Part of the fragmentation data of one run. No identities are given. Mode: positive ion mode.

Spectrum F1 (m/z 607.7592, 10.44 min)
Mass | Intensity
---: | ---:
99.0810 | 269
117.0919 | 600
155.0774 | 470
174.0697 | 643
203.0898 | 761
232.1118 | 1000
233.1106 | 420
249.0616 | 426
261.1311 | 757
307.1057 | 263
313.1972 | 317
331.2111 | 472
351.2240 | 302
365.1286 | 330
371.2402 | 289
380.2435 | 418
389.2497 | 944
409.2672 | 757
423.1855 | 294
438.2870 | 698
438.7881 | 317
447.2901 | 937
448.2963 | 289
467.3076 | 615
496.3311 | 306
496.8308 | 287
505.3336 | 550
563.3822 | 558

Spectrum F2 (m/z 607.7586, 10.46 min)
Mass | Intensity
---: | ---:
115.0717 | 288
117.0892 | 528
155.0757 | 438
174.0711 | 760
175.0710 | 465
203.0918 | 1000
232.1121 | 858
233.1750 | 299
249.0582 | 465
261.1322 | 647
290.1553 | 375
307.1006 | 279
331.2061 | 321
351.2252 | 380
389.2545 | 623
409.2630 | 297
438.2827 | 335
447.2920 | 847
467.3055 | 274
496.3357 | 323
505.3354 | 669
563.3772 | 339
605.4233 | 409

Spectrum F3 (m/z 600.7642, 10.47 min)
Mass | Intensity
---: | ---:
115.0748 | 210
117.0910 | 314
157.1027 | 296
175.1329 | 292
186.1250 | 269
233.1747 | 256
313.1980 | 298
322.2031 | 194
331.2072 | 324
342.2169 | 231
351.2236 | 452
371.2361 | 227
380.2451 | 680
380.7449 | 302
389.2506 | 699
390.2537 | 192
409.2661 | 871
409.7701 | 363
410.2632 | 155
429.2820 | 248
438.2877 | 947
438.7883 | 355
445.2817 | 170
447.2925 | 1000
448.2956 | 190
467.3090 | 732
467.8090 | 415
496.3242 | 508
496.8307 | 193
503.3164 | 239
505.3343 | 664
525.3503 | 312
525.8500 | 170
558.0181 | 186
561.3583 | 182
563.3752 | 450

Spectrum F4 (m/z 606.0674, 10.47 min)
Mass | Intensity
---: | ---:
117.0911 | 445
155.0768 | 378
157.1020 | 242
174.0692 | 701
175.0746 | 272
175.1293 | 267
203.0930 | 356
232.1133 | 702
233.1077 | 247
249.0611 | 283
290.1541 | 427
313.1992 | 490
331.2081 | 338
371.2379 | 242
380.2444 | 379
389.2507 | 1000
390.2477 | 295
409.2635 | 438
409.7648 | 460
438.2852 | 606
438.7892 | 571
439.2907 | 353
447.2897 | 876
448.2955 | 322
467.3065 | 630
496.3304 | 521
496.8272 | 408
505.3319 | 593
525.3506 | 319
525.8547 | 341
563.3765 | 433
603.4064 | 271

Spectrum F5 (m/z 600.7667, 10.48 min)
Mass | Intensity
---: | ---:
117.0901 | 421
175.1332 | 375
186.1246 | 248
233.1726 | 154
255.1536 | 160
313.1989 | 359
322.2021 | 209
331.2106 | 289
351.2249 | 425
351.7244 | 156
371.2398 | 356
380.2449 | 774
380.7456 | 325
389.2498 | 823
390.2574 | 259
400.2661 | 265
409.2661 | 832
409.7668 | 414
429.2871 | 273
438.2875 | 750
438.7902 | 454
445.2732 | 181
447.2910 | 1000
448.2980 | 240
467.3064 | 812
467.8085 | 363
468.3093 | 211
487.3254 | 313
496.3298 | 644
496.8295 | 360
503.3144 | 172
505.3341 | 722
525.3478 | 346
545.3654 | 172
554.3720 | 226
563.3749 | 382

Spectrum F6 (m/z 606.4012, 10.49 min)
Mass | Intensity
---: | ---:
115.0756 | 285
117.0901 | 934
157.1031 | 234
174.0712 | 725
175.1295 | 326
203.0910 | 547
232.1148 | 1000
233.1068 | 266
249.0541 | 223
251.0580 | 262
261.1331 | 354
307.1015 | 279
331.2054 | 302
371.2391 | 245
380.2474 | 427
380.7467 | 283
389.2499 | 983
409.2635 | 683
409.7661 | 369
410.2712 | 331
438.2867 | 583
438.7962 | 395
447.2890 | 815
448.2967 | 361
467.3111 | 425
468.3094 | 384
496.3293 | 378
496.8297 | 227
505.3310 | 562
525.3453 | 302
563.3766 | 669
564.3774 | 258
603.4069 | 442

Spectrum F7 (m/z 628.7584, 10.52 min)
Mass | Intensity
---: | ---:
117.0908 | 39
286.8835 | 52
409.2710 | 51
467.3095 | 34
505.3336 | 36
563.3672 | 40
624.2471 | 30
625.0383 | 35
626.0435 | 52
626.3856 | 32
628.7600 | 1000

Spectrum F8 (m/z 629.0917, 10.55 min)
Mass | Intensity
---: | ---:
115.0775 | 15
117.0917 | 27
174.0653 | 13
204.0895 | 18
261.1397 | 16
313.1967 | 25
380.2474 | 18
389.2490 | 19
408.7595 | 13
409.2700 | 26
438.2800 | 18
447.2944 | 32
467.2991 | 23
467.8134 | 13
505.3402 | 35
525.3596 | 14
563.3759 | 13
621.4223 | 28
629.0944 | 1000

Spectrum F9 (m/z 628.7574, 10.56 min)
Mass | Intensity
---: | ---:
115.0679 | 10
117.0919 | 25
175.0715 | 12
175.1312 | 14
203.0898 | 27
204.0909 | 12
215.1497 | 10
232.1127 | 12
233.1063 | 13
249.0640 | 14
261.1356 | 11
331.2084 | 11
363.1297 | 11
380.2419 | 15
389.2545 | 20
409.2663 | 18
438.2860 | 20
438.7890 | 15
445.2785 | 15
447.2924 | 31
467.3106 | 27
505.3344 | 34
563.3831 | 12
619.3989 | 12
621.4185 | 28
625.3849 | 10
626.0287 | 10
626.4062 | 17
626.7490 | 14
628.7574 | 1000

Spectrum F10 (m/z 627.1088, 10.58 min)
Mass | Intensity
---: | ---:
389.2488 | 46
447.2921 | 48
542.0095 | 105
623.0286 | 93
624.0328 | 1000
625.0350 | 144

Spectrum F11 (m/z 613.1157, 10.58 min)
Mass | Intensity
---: | ---:
59.0524 | 79
79.0654 | 133
87.0436 | 182
99.0809 | 244
108.0854 | 572
115.0728 | 200
117.0907 | 461
137.1060 | 300
157.1212 | 328
166.1251 | 94
175.1328 | 458
186.1200 | 97
195.1489 | 130
233.1730 | 231
291.2135 | 75
313.1989 | 118
331.2095 | 83
371.2383 | 89
389.2519 | 260
390.2562 | 77
429.2841 | 72
445.2758 | 120
447.2918 | 321
448.2919 | 91
487.3255 | 93
503.3228 | 130
505.3336 | 392
506.3397 | 82
561.3654 | 52
563.3763 | 257
609.4268 | 72
609.7454 | 1000
610.0801 | 537
610.4167 | 376
610.7468 | 141
611.0108 | 56

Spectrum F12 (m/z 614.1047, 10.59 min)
Mass | Intensity
---: | ---:
79.0654 | 134
87.0445 | 402
99.0803 | 277
108.0863 | 1000
115.0751 | 557
117.0911 | 656
137.1067 | 474
157.1029 | 155
157.1210 | 415
166.1280 | 582
175.1318 | 723
186.1215 | 191
195.1471 | 153
215.1638 | 86
224.1679 | 92
233.1725 | 328
255.1611 | 127
313.1980 | 189
331.2094 | 203
371.2377 | 97
387.2334 | 154
389.2506 | 591
390.2561 | 135
429.2823 | 163
445.2701 | 132
447.2898 | 551
448.2981 | 89
487.3277 | 91
503.3192 | 183
505.3372 | 513
506.3434 | 162
561.3568 | 173
563.3755 | 418
564.3753 | 122
603.4048 | 89
610.7526 | 94

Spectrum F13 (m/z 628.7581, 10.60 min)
Mass | Intensity
---: | ---:
117.0908 | 13
155.0770 | 8
157.1211 | 8
174.0699 | 19
175.1302 | 10
203.0915 | 25
204.0871 | 8
232.1082 | 15
233.1102 | 10
313.1911 | 10
331.2090 | 11
351.2214 | 10
371.2449 | 15
380.2447 | 10
380.7412 | 9
389.2472 | 24
390.2545 | 10
409.2632 | 15
409.7697 | 10
438.2837 | 19
438.7887 | 10
447.2962 | 24
467.3030 | 19
496.3307 | 9
503.3147 | 8
505.3349 | 27
506.3436 | 13
525.3447 | 8
563.3791 | 17
564.3851 | 10
621.4175 | 20
622.4216 | 12
628.7580 | 1000

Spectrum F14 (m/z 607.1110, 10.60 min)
Mass | Intensity
---: | ---:
59.0537 | 91
79.0634 | 80
87.0459 | 210
97.0663 | 93
99.0799 | 463
108.0861 | 387
115.0744 | 561
117.0907 | 1000
137.1078 | 155
157.1222 | 479
166.1276 | 128
175.1319 | 764
233.1738 | 217
261.1093 | 82
605.3882 | 97

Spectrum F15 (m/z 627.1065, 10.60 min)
Mass | Intensity
---: | ---:
117.0917 | 41
174.0703 | 57
232.1156 | 56
261.1332 | 44
380.2474 | 42
389.2488 | 76
409.2679 | 53
447.2941 | 68
505.3368 | 46
542.0118 | 91
563.3800 | 42
621.4203 | 53
623.0291 | 102
624.0332 | 1000
625.0347 | 150

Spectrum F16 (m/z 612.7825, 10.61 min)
Mass | Intensity
---: | ---:
87.0437 | 265
99.0813 | 167
108.0857 | 1000
115.0758 | 333
117.0901 | 540
137.1068 | 324
157.1006 | 129
157.1225 | 406
166.1288 | 217
175.1331 | 593
186.1235 | 165
195.1456 | 155
215.1437 | 107
224.1708 | 153
233.1735 | 345
255.1600 | 106
291.2137 | 90
313.1977 | 117
331.2081 | 101
371.2415 | 104
387.2357 | 93
389.2490 | 373
390.2581 | 98
429.2827 | 168
445.2749 | 106
447.2936 | 463
448.3016 | 166
487.3218 | 161
503.3167 | 76
505.3355 | 417
506.3393 | 82
563.3770 | 220
609.4110 | 412
609.7442 | 456
610.0809 | 271
610.4151 | 136

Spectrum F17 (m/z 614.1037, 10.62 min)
Mass | Intensity
---: | ---:
59.0525 | 179
79.0649 | 117
81.0320 | 97
87.0444 | 513
99.0808 | 312
101.0971 | 96
108.0855 | 1000
115.0755 | 490
117.0906 | 791
137.1061 | 527
157.1205 | 478
159.1390 | 119
166.1260 | 348
175.1325 | 650
186.1240 | 200
195.1481 | 169
215.1449 | 91
233.1737 | 349
273.1847 | 86
291.2124 | 94
313.1982 | 147
331.2077 | 252
371.2371 | 151
387.2327 | 91
389.2488 | 422
390.2554 | 109
429.2895 | 113
445.2769 | 118
447.2943 | 632
448.2945 | 141
487.3242 | 102
505.3326 | 540
506.3405 | 107
545.3639 | 132
563.3757 | 327
564.3759 | 163

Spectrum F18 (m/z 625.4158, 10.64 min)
Mass | Intensity
---: | ---:
477.9883 | 42
540.0051 | 113
558.0167 | 42
622.0283 | 1000
623.0312 | 258

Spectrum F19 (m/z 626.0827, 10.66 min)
Mass | Intensity
---: | ---:
541.0081 | 99
622.0284 | 103
623.0312 | 1000
624.0333 | 185

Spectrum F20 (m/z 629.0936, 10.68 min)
Mass | Intensity
---: | ---:
117.0891 | 15
174.0721 | 13
175.1309 | 7
186.1232 | 6
203.0925 | 8
232.1141 | 7
233.1736 | 9
249.0642 | 9
261.1339 | 8
262.1369 | 6
313.1973 | 13
331.2090 | 11
351.2230 | 10
371.2402 | 10
380.2465 | 14
380.7450 | 8
389.2510 | 24
409.2647 | 21
429.2780 | 7
438.2861 | 16
438.7896 | 9
447.2922 | 26
448.2955 | 7
467.3065 | 18
467.8061 | 11
496.3258 | 14
505.3366 | 23
525.3605 | 9
563.3733 | 19
564.3840 | 7
621.4193 | 18
622.4200 | 11
629.0927 | 1000

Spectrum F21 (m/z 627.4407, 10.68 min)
Mass | Intensity
---: | ---:
117.0912 | 121
155.0793 | 57
157.1023 | 58
161.0820 | 41
174.0728 | 86
175.0701 | 63
175.1309 | 50
186.1247 | 53
203.0909 | 87
204.0922 | 45
232.1132 | 104
233.1728 | 43
261.1349 | 88
290.1566 | 42
313.1961 | 67
351.2231 | 58
380.2462 | 96
389.2520 | 132
409.2640 | 118
423.1861 | 50
438.2901 | 115
438.7888 | 48
447.2959 | 166
467.3124 | 83
496.3290 | 92
503.3217 | 45
505.3302 | 101
542.0100 | 88
563.3762 | 101
597.3144 | 45
621.4218 | 135
622.4205 | 47
624.0339 | 1000
625.0326 | 167

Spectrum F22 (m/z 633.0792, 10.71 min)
Mass | Intensity
---: | ---:
286.8844 | 50
307.1069 | 45
447.2900 | 41
505.3332 | 49
629.0924 | 140
629.4269 | 933
629.7634 | 1000
630.0949 | 458
630.4251 | 115
630.7652 | 44

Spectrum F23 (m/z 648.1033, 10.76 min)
Mass | Intensity
---: | ---:
117.0908 | 40
174.0714 | 24
175.1293 | 33
337.1054 | 431
338.1089 | 118
380.2426 | 22
389.2500 | 28
409.2673 | 45
429.2895 | 24
438.2766 | 25
447.2767 | 24
455.7656 | 26
467.3085 | 23
503.3183 | 30
505.3318 | 43
525.3571 | 23
545.3582 | 26
554.8798 | 31
563.3655 | 33
648.1038 | 1000

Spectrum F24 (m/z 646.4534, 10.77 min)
Mass | Intensity
---: | ---:
174.0707 | 263
186.1261 | 126
232.1117 | 164
233.1707 | 164
331.2075 | 151
337.1021 | 1000
351.2271 | 118
380.2451 | 160
387.2386 | 149
389.2541 | 238
409.2651 | 352
438.2852 | 189
447.2927 | 268
466.3111 | 138
467.8187 | 126
496.3250 | 145
503.3172 | 142
506.3302 | 146
525.3510 | 271
561.3627 | 124
563.3723 | 195
621.4171 | 300
622.4160 | 149

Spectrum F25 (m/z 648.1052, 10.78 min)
Mass | Intensity
---: | ---:
157.1060 | 15
174.0718 | 21
175.0691 | 12
203.0930 | 15
232.1122 | 31
249.0622 | 12
337.1037 | 271
338.1051 | 18
371.2372 | 16
379.2413 | 13
380.2473 | 23
389.2491 | 25
390.2589 | 14
409.2656 | 32
438.2951 | 18
445.2748 | 23
447.2927 | 37
467.3116 | 14
487.3214 | 12
496.3325 | 21
503.3099 | 13
505.3363 | 26
525.3539 | 14
554.3713 | 12
561.3549 | 12
563.3735 | 22
621.4160 | 22
622.4197 | 19
641.4365 | 13
648.1049 | 1000

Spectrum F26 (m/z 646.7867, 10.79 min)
Mass | Intensity
---: | ---:
117.0896 | 156
157.1026 | 172
174.0717 | 114
175.0708 | 151
175.1310 | 106
186.1259 | 116
203.0937 | 223
232.1151 | 262
313.2020 | 172
331.2093 | 112
337.1030 | 1000
351.2283 | 115
371.2386 | 113
379.2375 | 110
380.2422 | 151
389.2487 | 302
409.2673 | 264
438.2881 | 257
438.7907 | 145
445.2778 | 210
447.2916 | 321
448.3025 | 141
467.3065 | 167
467.8139 | 118
481.2297 | 91
496.3281 | 115
503.3228 | 143
505.3347 | 317
506.3376 | 98
525.3481 | 229
563.3782 | 237
621.4163 | 281

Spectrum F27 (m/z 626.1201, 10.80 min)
Mass | Intensity
---: | ---:
541.0095 | 100
622.0286 | 90
623.0317 | 1000
624.0331 | 190

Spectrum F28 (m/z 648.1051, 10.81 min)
Mass | Intensity
---: | ---:
117.0916 | 10
155.0781 | 12
175.1320 | 12
186.1231 | 16
232.1099 | 13
313.1982 | 9
331.2101 | 9
337.1035 | 87
338.1042 | 10
351.2267 | 16
371.2378 | 15
380.2481 | 23
380.7457 | 11
389.2509 | 29
409.2627 | 32
409.7659 | 14
438.2842 | 30
438.7904 | 11
445.2748 | 12
447.2934 | 25
448.2972 | 12
467.3066 | 23
467.8133 | 10
496.3257 | 11
503.3161 | 9
505.3357 | 30
506.3431 | 9
525.3473 | 16
561.3602 | 10
563.3749 | 25
621.4178 | 30
622.4169 | 14
646.4327 | 9
648.1053 | 1000

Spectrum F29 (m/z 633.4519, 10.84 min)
Mass | Intensity
---: | ---:
87.0449 | 317
99.0804 | 260
108.0854 | 1000
115.0763 | 370
117.0907 | 879
137.1064 | 476
157.1199 | 448
166.1278 | 244
174.0721 | 105
175.1321 | 576
186.1223 | 183
195.1467 | 272
206.1372 | 107
215.1465 | 185
233.1740 | 440
286.8825 | 104
288.8799 | 84
291.2111 | 100
313.1964 | 111
331.2025 | 87
371.2343 | 112
389.2509 | 333
429.2819 | 139
445.2751 | 118
447.2921 | 427
448.3014 | 122
487.3239 | 91
503.3105 | 143
505.3332 | 414
506.3343 | 148
545.3702 | 116
561.3597 | 196
563.3763 | 385
619.3989 | 111
621.4218 | 312
622.4161 | 175

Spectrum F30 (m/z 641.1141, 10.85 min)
Mass | Intensity
---: | ---:
117.0905 | 503
157.1033 | 358
175.1315 | 339
186.1226 | 432
215.1420 | 213
313.1975 | 304
331.2097 | 327
351.2259 | 240
371.2419 | 294
380.2460 | 644
380.7502 | 266
389.2505 | 779
408.2592 | 208
409.2651 | 1000
409.7703 | 416
438.2876 | 750
438.7843 | 352
445.2784 | 235
447.2915 | 852
448.2962 | 228
467.3093 | 752
467.8102 | 445
487.3239 | 217
496.3286 | 465
496.8318 | 363
505.3325 | 632
525.3484 | 457
525.8531 | 271
545.3631 | 201
554.3699 | 253
563.3710 | 467
621.4136 | 365
622.4239 | 213
638.0911 | 339
638.4280 | 299
638.7581 | 254

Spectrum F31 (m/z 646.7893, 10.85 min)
Mass | Intensity
---: | ---:
117.0898 | 812
155.0772 | 302
157.1022 | 264
175.1333 | 470
186.1224 | 301
204.0863 | 270
232.1103 | 300
261.1336 | 203
290.1544 | 252
313.2015 | 256
331.2061 | 313
337.1018 | 836
351.7266 | 214
371.2404 | 402
380.2466 | 586
389.2511 | 783
409.2662 | 761
409.7675 | 381
429.2821 | 272
438.2877 | 702
438.7902 | 389
447.2919 | 881
467.3096 | 723
467.8028 | 361
496.3268 | 675
496.8322 | 363
505.3355 | 804
506.3360 | 299
525.3484 | 391
525.8458 | 218
554.3710 | 274
563.3734 | 791
564.3759 | 260
583.8992 | 214
621.4195 | 1000

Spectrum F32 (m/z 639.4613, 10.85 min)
Mass | Intensity
---: | ---:
115.0757 | 243
117.0895 | 356
157.1009 | 229
175.1326 | 339
186.1235 | 394
233.1766 | 271
313.1972 | 380
342.2182 | 253
351.2228 | 361
371.2402 | 338
380.2470 | 657
380.7473 | 347
387.2336 | 182
389.2502 | 749
390.2511 | 204
408.2556 | 259
409.2649 | 1000
409.7677 | 429
437.2751 | 325
438.2883 | 924
438.7888 | 490
445.2758 | 176
447.2931 | 800
448.2967 | 199
467.3062 | 985
467.8120 | 363
496.3296 | 624
496.8311 | 415
505.3359 | 599
506.3325 | 200
525.3503 | 337
525.8505 | 309
545.3755 | 211
561.3584 | 180
563.3740 | 563
621.4177 | 404

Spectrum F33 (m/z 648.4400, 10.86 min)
Mass | Intensity
---: | ---:
115.0759 | 8
117.0903 | 14
157.1030 | 8
175.0725 | 7
175.1296 | 11
186.1228 | 13
233.1782 | 7
249.0600 | 8
313.1993 | 11
331.2138 | 7
337.1029 | 47
342.2218 | 8
351.2234 | 15
371.2424 | 10
380.2456 | 23
380.7460 | 9
389.2529 | 31
409.2668 | 26
409.7679 | 15
429.2819 | 10
438.2879 | 23
438.7877 | 15
447.2935 | 37
467.3069 | 19
467.8098 | 13
496.3290 | 16
496.8326 | 11
505.3327 | 29
525.3469 | 11
554.3710 | 8
563.3802 | 27
621.4194 | 25
622.4197 | 11
648.4403 | 1000

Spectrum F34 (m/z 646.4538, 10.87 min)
Mass | Intensity
---: | ---:
115.0758 | 285
117.0912 | 491
155.0775 | 279
157.1018 | 344
174.0735 | 286
175.1325 | 557
186.1239 | 474
203.0905 | 350
232.1113 | 303
233.1746 | 257
313.1958 | 359
331.2072 | 252
337.1040 | 438
351.2242 | 486
371.2402 | 304
380.2469 | 586
380.7438 | 326
389.2505 | 803
409.2655 | 776
409.7667 | 455
438.2872 | 703
438.7896 | 443
447.2933 | 1000
467.3070 | 691
467.8084 | 330
496.3302 | 681
496.8340 | 347
505.3369 | 691
525.3499 | 454
525.8511 | 384
554.3748 | 291
563.3788 | 704
621.4215 | 917
622.4236 | 356

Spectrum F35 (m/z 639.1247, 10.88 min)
Mass | Intensity
---: | ---:
117.0915 | 624
157.1046 | 314
175.1327 | 411
186.1235 | 277
233.1738 | 211
313.1978 | 356
331.2087 | 260
342.2211 | 293
351.2246 | 387
371.2402 | 367
380.2447 | 769
380.7459 | 340
389.2520 | 896
390.2506 | 236
409.2659 | 1000
409.7688 | 403
429.2767 | 206
438.2878 | 890
438.7914 | 499
447.2914 | 979
448.2948 | 210
467.3076 | 923
467.8106 | 411
487.3250 | 226
496.3272 | 679
496.8324 | 411
503.3188 | 235
505.3354 | 678
506.3383 | 201
525.3513 | 407
525.8533 | 204
554.3729 | 239
554.8674 | 226
563.3764 | 399
603.4056 | 209
621.4177 | 434

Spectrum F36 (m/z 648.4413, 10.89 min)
Mass | Intensity
---: | ---:
117.0898 | 9
174.0735 | 8
175.1320 | 11
186.1250 | 10
203.0907 | 9
233.1753 | 7
307.1065 | 8
313.1970 | 10
331.2076 | 11
337.1056 | 40
342.2155 | 9
351.2251 | 14
365.1468 | 7
371.2398 | 11
380.2468 | 18
389.2509 | 22
409.2664 | 16
409.7691 | 10
429.2823 | 10
438.2860 | 19
438.7888 | 12
447.2930 | 36
448.2977 | 9
467.3076 | 17
467.8073 | 9
496.3296 | 16
496.8301 | 7
505.3353 | 27
525.3471 | 14
563.3738 | 23
612.4124 | 7
621.4186 | 27
622.4227 | 8
648.4404 | 1000

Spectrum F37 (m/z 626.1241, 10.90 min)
Mass | Intensity
---: | ---:
541.0090 | 92
622.0289 | 107
623.0314 | 1000
624.0337 | 202

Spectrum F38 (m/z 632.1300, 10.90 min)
Mass | Intensity
---: | ---:
87.0456 | 269
99.0805 | 400
108.0859 | 1000
115.0747 | 399
117.0908 | 812
137.1062 | 546
157.1223 | 625
166.1285 | 422
175.1325 | 641
186.1246 | 184
195.1483 | 161
215.1600 | 122
224.1664 | 146
233.1722 | 394
234.1786 | 115
286.8814 | 138
291.2141 | 228
313.1956 | 162
331.2100 | 118
371.2364 | 178
389.2508 | 631
390.2566 | 113
429.2801 | 238
447.2930 | 464
448.2967 | 163
505.3347 | 449
506.3436 | 158
563.3753 | 596
564.3835 | 111
619.4093 | 117
621.4148 | 428
622.4267 | 195
628.7564 | 223
629.0958 | 355
629.4291 | 224
629.7579 | 123

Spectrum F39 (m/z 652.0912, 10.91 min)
Mass | Intensity
---: | ---:
337.1040 | 126
648.1078 | 59
648.4407 | 783
648.7753 | 1000
649.1096 | 584
649.4429 | 174
649.7791 | 71

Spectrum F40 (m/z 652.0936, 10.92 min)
Mass | Intensity
---: | ---:
337.1035 | 116
648.1080 | 59
648.4399 | 812
648.7743 | 1000
649.1099 | 560
649.4427 | 229
649.7758 | 72

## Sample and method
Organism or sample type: Homo sapiens
MS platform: maXis
Preparation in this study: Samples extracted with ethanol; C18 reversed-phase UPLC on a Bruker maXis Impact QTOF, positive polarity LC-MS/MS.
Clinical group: healthy late preterm infant
Method: C18 RP-UPLC maXis Impact positive mode
Material: skin swab
Accession: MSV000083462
